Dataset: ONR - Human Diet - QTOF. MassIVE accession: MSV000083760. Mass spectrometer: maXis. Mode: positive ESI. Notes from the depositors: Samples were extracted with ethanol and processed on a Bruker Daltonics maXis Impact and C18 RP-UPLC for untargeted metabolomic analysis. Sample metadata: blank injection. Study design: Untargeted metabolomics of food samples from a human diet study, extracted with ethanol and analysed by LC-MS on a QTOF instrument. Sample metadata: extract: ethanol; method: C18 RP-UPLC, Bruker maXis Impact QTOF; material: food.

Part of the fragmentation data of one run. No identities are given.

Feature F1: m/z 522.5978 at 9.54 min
mass,Rel. Int.
184.074,36
223.100,3
249.111,4
298.348,5
349.197,3
522.596,100

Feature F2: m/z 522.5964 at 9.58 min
mass,Rel. Int.
126.972,3
184.075,34
265.143,2
462.329,4
520.379,3
522.598,100

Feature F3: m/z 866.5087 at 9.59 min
mass,Rel. Int.
102.090,6
104.106,11
146.982,18
184.072,23
207.997,13
265.253,8
303.982,6
305.980,100
306.986,21
603.538,33
604.536,11
605.551,49
606.547,26
607.558,8
625.512,11
749.505,10
750.504,8
782.559,6
808.581,20
809.591,15
864.509,6
866.497,50

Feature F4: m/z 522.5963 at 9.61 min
mass,Rel. Int.
184.073,27
237.110,3
298.350,3
519.302,3
522.595,100

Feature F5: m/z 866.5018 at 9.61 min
mass,Rel. Int.
104.106,6
146.981,15
184.074,10
207.998,5
279.266,5
289.982,6
303.987,6
305.982,100
306.984,23
307.991,6
603.533,19
604.534,12
605.549,50
606.554,13
607.547,5
625.531,5
749.509,8
750.510,6
782.568,6
808.582,24
809.588,17
866.496,43

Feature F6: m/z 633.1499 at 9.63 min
mass,Rel. Int.
73.047,1
223.063,3
225.046,1
225.061,2
283.049,1
283.264,3
285.008,2
299.066,2
300.068,2
301.061,1
311.293,3
343.016,2
355.070,5
356.072,2
357.064,5
358.066,1
371.107,2
431.083,1
630.543,2
631.324,1
631.460,3
633.149,100

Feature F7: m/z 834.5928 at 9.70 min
mass,Rel. Int.
146.982,49
184.074,100
185.077,6
207.998,7
279.270,6
561.526,5
629.551,10
630.562,5
649.516,7
651.530,39
652.535,21
653.545,6
655.568,8
707.498,28
708.505,15
747.496,12
748.490,9
766.572,41
767.577,22
775.521,25
776.527,12
834.601,39

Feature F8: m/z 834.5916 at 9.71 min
mass,Rel. Int.
86.097,12
146.982,61
184.073,100
185.075,10
207.998,9
629.547,15
630.562,10
651.528,35
652.537,26
653.529,10
707.497,33
708.503,13
747.489,20
748.493,10
766.572,42
767.577,26
768.566,8
775.525,43
776.529,18
777.531,9
832.586,7
834.598,54

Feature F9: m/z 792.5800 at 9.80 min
mass,Rel. Int.
184.073,100
185.077,5
605.551,23
606.554,11

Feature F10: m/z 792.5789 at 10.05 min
mass,Rel. Int.
184.073,100
185.077,4
605.550,29
606.554,14
607.558,3

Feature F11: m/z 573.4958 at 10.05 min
mass,Rel. Int.
123.040,7
151.036,6
184.072,12
193.084,7
255.120,6
311.149,5
571.401,6
571.465,12
573.497,100

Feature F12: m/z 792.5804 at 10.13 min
mass,Rel. Int.
184.073,100
185.077,5
265.254,2
605.549,35
606.553,16
607.555,3

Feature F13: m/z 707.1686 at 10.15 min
mass,Rel. Int.
184.073,7
223.062,2
224.063,2
257.242,1
281.048,2
287.007,1
299.065,2
300.062,2
301.062,2
313.274,8
314.280,3
341.025,2
355.073,3
356.070,3
357.066,5
358.070,2
359.025,2
360.031,1
373.097,2
392.294,2
563.543,2
707.169,100

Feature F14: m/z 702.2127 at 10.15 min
mass,Rel. Int.
149.045,10
184.072,29
223.065,40
225.040,12
266.999,20
281.052,22
285.010,24
299.063,51
300.062,15
313.274,39
314.278,12
337.272,14
339.289,38
341.017,17
355.070,100
356.072,30
357.070,20
359.029,37
360.031,14
371.103,24
392.295,10
429.093,30

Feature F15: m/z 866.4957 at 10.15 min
mass,Rel. Int.
104.107,4
123.119,3
146.979,4
184.072,6
207.999,4
289.984,3
303.984,4
305.981,100
306.982,20
307.985,9
323.990,2
603.536,10
604.548,3
605.551,18
606.554,6
628.289,3
678.548,2
721.473,3
808.580,6
809.582,3
864.507,5
866.500,52

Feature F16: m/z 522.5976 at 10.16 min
mass,Rel. Int.
121.103,2
123.040,4
125.000,3
159.038,2
184.073,27
223.097,2
267.116,2
293.133,2
298.347,2
349.166,2
377.246,2
519.361,2
522.598,100

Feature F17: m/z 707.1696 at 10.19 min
mass,Rel. Int.
81.072,4
181.082,5
184.073,26
223.063,4
223.133,4
294.319,9
307.298,4
313.274,45
314.276,15
333.127,4
339.292,5
340.291,6
341.015,4
341.306,4
356.064,4
392.292,14
393.292,6
563.544,6
703.615,4
704.467,4
705.401,5
707.170,100

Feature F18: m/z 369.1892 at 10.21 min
mass,Rel. Int.
111.046,48
123.037,55
237.107,100
285.009,41
307.150,43
311.148,52
367.199,46

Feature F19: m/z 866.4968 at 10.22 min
mass,Rel. Int.
104.108,4
146.982,5
184.075,5
208.000,3
289.985,3
303.981,5
305.981,100
306.983,16
307.986,7
525.247,2
597.485,3
603.540,4
604.541,6
605.551,17
606.550,9
628.271,5
629.281,3
705.492,3
808.581,7
862.653,3
864.498,8
866.496,45

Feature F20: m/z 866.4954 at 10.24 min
mass,Rel. Int.
83.084,3
109.100,6
121.103,3
146.982,4
184.074,6
205.112,3
208.000,9
303.985,11
305.981,100
306.980,19
307.979,5
586.260,3
603.532,7
605.558,15
606.558,8
607.565,3
628.266,4
808.578,4
863.555,3
864.499,3
866.499,63

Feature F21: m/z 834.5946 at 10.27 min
mass,Rel. Int.
146.982,100
184.073,95
207.998,20
629.556,15
630.553,10
649.509,8
651.531,75
652.541,35
653.547,16
655.563,8
689.641,10
690.648,9
707.498,28
708.495,15
747.495,18
748.492,11
766.573,53
767.573,17
774.538,18
775.523,87
776.526,23
834.594,96

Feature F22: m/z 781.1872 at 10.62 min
mass,Rel. Int.
146.982,7
184.073,66
223.063,3
281.054,3
285.012,2
299.064,5
300.064,4
301.061,3
355.070,9
356.071,8
357.070,8
358.069,3
359.029,3
361.024,3
371.100,3
372.100,2
389.308,3
599.503,4
641.587,9
642.584,3
723.500,3
781.188,100

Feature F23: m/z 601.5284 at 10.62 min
mass,Rel. Int.
149.063,5
193.082,4
195.097,5
557.504,8
599.323,5
599.376,5
599.417,4
599.514,14
601.529,100

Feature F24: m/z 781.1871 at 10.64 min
mass,Rel. Int.
146.983,7
184.074,100
185.074,2
223.063,6
224.067,2
225.056,3
299.063,2
341.016,2
355.069,6
356.072,5
357.065,9
361.028,2
373.094,3
389.300,3
577.517,4
599.497,4
600.509,2
641.583,8
642.592,4
723.500,4
781.187,85

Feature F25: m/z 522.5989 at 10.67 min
mass,Rel. Int.
121.061,5
125.000,4
179.065,2
184.074,32
185.075,2
223.095,4
235.133,2
237.111,3
249.106,2
270.315,3
335.182,2
350.163,2
351.218,2
463.265,2
519.285,2
519.387,3
520.368,2
522.598,100

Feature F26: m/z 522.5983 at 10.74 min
mass,Rel. Int.
124.089,2
179.070,2
181.084,3
184.073,32
209.076,2
223.098,2
233.113,2
251.127,5
270.319,2
351.179,2
363.177,2
519.368,3
520.287,2
520.360,2
520.590,3
522.597,100

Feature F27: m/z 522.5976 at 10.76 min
mass,Rel. Int.
95.085,2
119.086,2
137.058,3
177.092,4
181.083,3
184.074,37
185.075,3
209.080,3
235.132,3
253.141,3
279.163,3
351.177,3
519.326,4
522.598,100

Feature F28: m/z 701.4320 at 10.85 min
mass,Rel. Int.
95.084,4
123.039,4
123.117,4
181.086,4
184.072,3
253.105,5
313.273,11
326.133,4
339.289,16
392.291,5
601.519,9
602.523,4
698.993,6
699.429,4
699.552,6
701.430,100

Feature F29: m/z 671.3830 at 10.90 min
mass,Rel. Int.
95.081,4
123.041,6
251.121,3
267.117,3
283.270,5
313.281,3
321.171,3
367.176,4
497.295,3
575.506,9
576.509,4
577.517,4
669.336,9
669.417,11
669.471,5
671.381,100

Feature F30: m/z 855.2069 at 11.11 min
mass,Rel. Int.
223.065,9
266.999,6
282.052,6
285.007,6
297.086,5
299.061,15
300.060,5
301.061,6
342.017,7
355.071,27
356.071,21
357.068,27
358.072,5
359.029,9
360.031,9
361.028,5
371.099,12
372.102,8
373.101,6
429.092,7
431.087,6
855.205,100

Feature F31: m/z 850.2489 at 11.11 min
mass,Rel. Int.
149.044,7
223.063,21
225.043,9
266.999,6
281.052,12
285.011,14
299.062,24
300.063,7
341.018,12
355.071,100
356.071,39
357.067,16
359.027,24
360.032,7
361.028,10
371.100,35
372.103,13
373.081,7
415.037,6
429.087,20
430.092,14
445.120,10

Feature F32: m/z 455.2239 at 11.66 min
mass,Rel. Int.
123.042,87
139.036,45
181.085,34
195.101,64
209.077,100
223.096,90
251.125,64
255.120,38
265.140,57
325.163,34
453.246,70

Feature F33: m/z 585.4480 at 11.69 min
mass,Rel. Int.
151.111,5
177.088,6
181.083,13
197.076,6
209.082,8
211.093,14
217.108,6
221.116,5
237.109,6
267.116,6
282.142,8
329.162,12
582.362,5
583.280,7
585.448,100

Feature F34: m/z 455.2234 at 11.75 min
mass,Rel. Int.
123.041,100
165.087,36
179.067,30
181.087,34
197.079,38
209.079,49
210.080,27
211.097,27
251.087,25
251.124,22
253.139,23
281.133,22
295.152,23
313.132,26
323.146,42
453.203,24
453.246,69

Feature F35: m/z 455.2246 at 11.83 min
mass,Rel. Int.
123.040,100
137.056,42
181.084,69
183.062,54
193.083,35
195.098,45
197.079,40
209.081,83
237.110,99
263.123,39
281.134,47
285.130,37
295.149,50
307.151,43
329.144,41
453.203,52
453.256,52

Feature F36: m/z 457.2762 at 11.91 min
mass,Rel. Int.
123.041,22
137.055,9
138.060,5
179.068,4
181.083,18
183.060,5
193.083,4
195.098,5
209.075,7
223.091,5
253.107,4
255.119,6
309.133,7
455.226,7
457.279,100

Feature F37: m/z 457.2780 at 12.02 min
mass,Rel. Int.
123.041,13
179.070,7
181.085,7
197.080,12
209.078,6
223.095,6
255.118,8
455.224,6
455.335,7
457.276,100

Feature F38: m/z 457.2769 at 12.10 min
mass,Rel. Int.
123.041,10
134.102,5
165.050,5
181.086,13
193.083,5
195.097,6
197.079,10
209.078,9
251.090,6
267.123,6
295.155,5
455.225,9
455.269,7
457.278,100

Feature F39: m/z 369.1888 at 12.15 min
mass,Rel. Int.
123.041,55
125.022,38
163.073,30
179.068,49
181.082,33
183.063,44
195.096,32
197.077,42
221.116,42
237.112,100
309.163,35
367.178,45
369.185,74

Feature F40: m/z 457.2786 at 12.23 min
mass,Rel. Int.
123.041,6
138.062,5
163.071,8
181.086,6
183.064,7
191.072,5
197.082,7
209.078,7
237.112,6
267.121,7
271.114,7
283.115,5
455.225,7
457.277,100

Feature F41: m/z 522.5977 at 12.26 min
mass,Rel. Int.
123.039,5
177.087,2
179.098,2
184.073,10
187.147,2
191.179,2
209.078,5
211.093,3
221.117,4
223.097,3
237.111,5
265.109,4
267.117,3
270.317,4
277.182,3
309.169,3
327.145,2
505.305,2
519.258,3
519.342,5
522.598,100

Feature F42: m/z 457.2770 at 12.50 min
mass,Rel. Int.
123.045,11
137.053,6
179.068,5
179.102,5
181.084,10
195.101,7
197.076,4
207.080,5
209.078,7
223.090,6
235.131,5
237.115,4
255.132,5
295.155,5
311.162,5
325.155,5
455.262,5
455.338,5
457.278,100

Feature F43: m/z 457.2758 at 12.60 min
mass,Rel. Int.
121.062,4
123.042,18
137.058,7
178.091,4
181.086,9
193.087,6
197.077,7
209.080,6
222.087,4
223.096,7
235.132,6
237.111,4
255.117,7
265.106,6
293.135,4
311.147,6
313.168,5
455.262,5
455.339,6
457.279,100

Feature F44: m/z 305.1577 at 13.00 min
mass,Rel. Int.
91.052,5
123.044,5
249.107,8
303.138,10
305.157,100

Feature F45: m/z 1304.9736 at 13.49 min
mass,Rel. Int.
622.026,5
663.937,2
681.951,4
683.953,21
684.945,3
685.939,6
686.952,3
701.960,100
702.960,16
703.960,48
704.963,7
711.957,28
712.954,3
713.951,12
1304.978,18

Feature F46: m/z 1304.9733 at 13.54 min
mass,Rel. Int.
622.030,8
683.952,16
684.937,3
685.946,10
701.961,100
702.966,14
703.958,39
704.968,3
711.961,17
713.962,5
1304.983,20

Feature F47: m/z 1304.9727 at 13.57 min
mass,Rel. Int.
622.031,9
644.008,7
681.959,4
683.958,27
685.942,14
701.961,100
702.966,14
703.958,46
704.968,8
711.953,25
712.968,5
713.955,10
1304.971,24

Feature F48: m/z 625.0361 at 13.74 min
mass,Rel. Int.
393.970,2
455.987,2
475.993,2
477.989,4
540.006,11
558.016,4
622.029,100
623.031,17

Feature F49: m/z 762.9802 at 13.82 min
mass,Rel. Int.
140.068,100
141.071,6
158.960,5
540.011,9
602.026,11
677.963,33
678.956,9
693.961,5
695.977,42
696.968,9
719.967,7
721.959,31
722.966,6
739.955,23
740.978,6

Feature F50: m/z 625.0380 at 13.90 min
mass,Rel. Int.
393.970,3
455.988,2
475.994,2
477.990,4
540.006,11
558.017,3
622.029,100
623.031,17

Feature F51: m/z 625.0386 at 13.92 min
mass,Rel. Int.
393.971,2
455.988,2
475.994,2
477.990,4
540.006,11
558.016,3
622.029,100
623.031,18
